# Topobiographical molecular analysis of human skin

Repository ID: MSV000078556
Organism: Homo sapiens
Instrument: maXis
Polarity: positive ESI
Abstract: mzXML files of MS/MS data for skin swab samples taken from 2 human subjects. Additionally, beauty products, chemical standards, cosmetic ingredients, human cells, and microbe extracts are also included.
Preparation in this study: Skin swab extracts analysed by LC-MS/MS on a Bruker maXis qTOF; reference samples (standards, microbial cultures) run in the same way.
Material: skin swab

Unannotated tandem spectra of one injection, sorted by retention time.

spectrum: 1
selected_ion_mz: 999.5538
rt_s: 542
x: [109.097,146.107,149.060,173.096,173.161,174.151,243.171,261.103,267.236,278.218,337.103,337.164,338.109,339.102,340.106,351.205,389.229,499.369,531.315,554.420,685.430,686.429,689.485,694.888,725.629,825.545,960.222,997.744]
height: [561,561,620,679,561,708,590,679,914,1151,10000,708,3362,1033,737,590,590,590,590,679,1593,1741,1268,797,679,590,708,708]

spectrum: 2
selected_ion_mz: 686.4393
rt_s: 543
x: [111.044,123.081,147.122,171.116,183.199,184.121,195.123,199.117,221.133,227.191,271.259,277.200,305.175,314.208,355.316,399.225,402.256,407.363,438.294,653.471,666.460,667.836,669.470,671.486,683.471,684.489,684.557,686.439]
height: [1298,1298,1106,1106,1106,1106,1202,1106,1298,1154,1106,1106,1394,1394,1491,1587,1443,1491,1202,1635,1154,1298,1202,1875,1587,2356,1875,10000]

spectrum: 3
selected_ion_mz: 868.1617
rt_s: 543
x: [109.107,115.111,117.090,118.097,159.138,173.152,185.134,190.098,231.191,233.169,239.139,253.288,255.228,289.238,292.200,293.181,310.289,347.279,362.165,365.138,864.639,864.721,865.628,865.714,866.102,866.606,866.656,868.158]
height: [754,1392,1130,1014,782,3682,840,754,812,1333,1246,754,1826,1072,754,840,754,1536,956,1014,898,1276,1218,1392,1188,1855,1246,10000]

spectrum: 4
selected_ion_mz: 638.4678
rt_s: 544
x: [115.111,173.152,209.121,211.090,213.162,231.193,297.175,299.743,301.232,309.281,327.757,328.207,337.111,346.238,414.372,493.336,618.498,619.472,626.971,627.477,627.976,629.450,635.486,635.578,635.990,636.493,636.767,638.466]
height: [1100,2149,665,997,921,1228,742,716,639,665,972,716,767,665,895,793,716,972,1637,2660,1151,1023,9435,716,8800,5934,716,10000]

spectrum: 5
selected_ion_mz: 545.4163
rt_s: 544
x: [109.060,123.076,127.112,142.069,151.075,156.106,159.098,161.012,169.080,173.109,195.139,199.139,203.138,215.199,221.192,233.120,241.160,245.234,249.097,261.146,283.258,327.243,370.338,443.387,492.202,529.429,543.405,545.414]
height: [567,627,597,627,567,687,746,687,687,657,567,597,806,687,627,597,717,657,627,1105,687,567,717,657,597,597,1791,10000]

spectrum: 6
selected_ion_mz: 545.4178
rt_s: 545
x: [97.062,111.045,133.094,152.078,153.080,161.131,163.108,173.101,189.151,203.141,219.139,220.921,221.155,253.184,261.144,271.140,289.144,291.193,360.284,513.336,520.138,543.390,543.700,545.415]
height: [312,329,395,576,312,345,362,312,559,526,312,312,362,312,1020,461,312,329,312,362,312,592,312,10000]

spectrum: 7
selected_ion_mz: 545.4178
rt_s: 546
x: [107.083,109.067,119.084,127.072,145.104,152.076,184.132,186.136,189.162,195.135,199.134,221.149,222.134,239.170,245.165,261.146,271.215,305.140,307.186,340.194,351.310,364.056,397.382,509.406,529.447,543.378,543.443,545.416]
height: [350,455,473,508,350,420,368,350,333,753,438,420,403,350,420,735,333,403,350,368,350,420,333,385,263,543,280,10000]

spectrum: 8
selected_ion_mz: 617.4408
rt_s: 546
x: [97.103,111.047,117.090,127.148,133.087,166.131,173.155,175.134,202.105,227.158,231.191,233.179,250.187,269.209,269.718,289.241,309.267,311.298,327.244,388.284,411.356,415.329,598.562,599.464,601.302,614.475,615.438,617.437]
height: [815,1371,1037,1000,889,852,1444,1630,852,963,1296,1963,889,1000,815,852,1185,815,1852,889,852,963,1037,1111,815,1296,1555,10000]

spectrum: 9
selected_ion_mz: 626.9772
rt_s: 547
x: [115.072,115.112,117.090,173.153,174.156,175.132,186.131,214.153,231.194,241.199,243.174,250.197,269.717,270.217,290.234,298.740,299.238,301.216,301.718,327.762,328.264,347.278,411.361,464.352,558.406,619.468,623.451,626.974]
height: [1414,2473,2969,5020,1661,1555,1025,2227,1696,2473,2544,1873,2791,1378,989,2615,1837,1555,1661,3674,1484,1307,1943,1166,1096,1025,1484,10000]

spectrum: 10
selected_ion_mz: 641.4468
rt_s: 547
x: [115.111,135.115,173.151,185.133,214.154,215.169,231.195,300.294,301.720,337.104,411.357,562.392,607.498,629.451,629.958,630.465,630.962,637.538,637.965,638.468,638.664,638.969,639.114,639.470,639.548,641.445]
height: [312,219,468,306,404,225,294,237,254,225,756,214,248,618,751,214,202,254,8540,10000,271,4539,225,1975,237,3579]

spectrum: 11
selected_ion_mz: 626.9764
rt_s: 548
x: [115.110,117.088,173.152,175.133,231.192,232.193,233.173,243.170,249.207,269.718,270.215,272.196,289.236,298.738,301.219,309.276,327.760,328.266,328.758,330.236,345.201,347.277,385.795,411.360,624.276,624.546,625.456,626.975]
height: [2251,2700,6343,1742,3289,1252,1116,1155,1194,3269,978,1116,1116,2271,1174,1116,1506,1801,978,1409,1194,1174,1233,2876,978,1213,959,10000]

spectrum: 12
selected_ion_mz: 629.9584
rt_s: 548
x: [115.110,117.090,173.152,174.153,175.129,185.135,231.193,232.198,233.172,243.174,269.718,283.261,298.745,299.238,301.214,301.717,309.281,327.759,330.241,356.780,369.265,386.306,388.274,411.358,626.970,627.470,627.976,629.954]
height: [4172,2482,10000,2068,1730,1616,2444,1842,4812,3232,2482,4888,1616,1654,2256,1804,2593,2030,1504,1692,1954,1466,1390,7295,4736,7144,3533,4097]
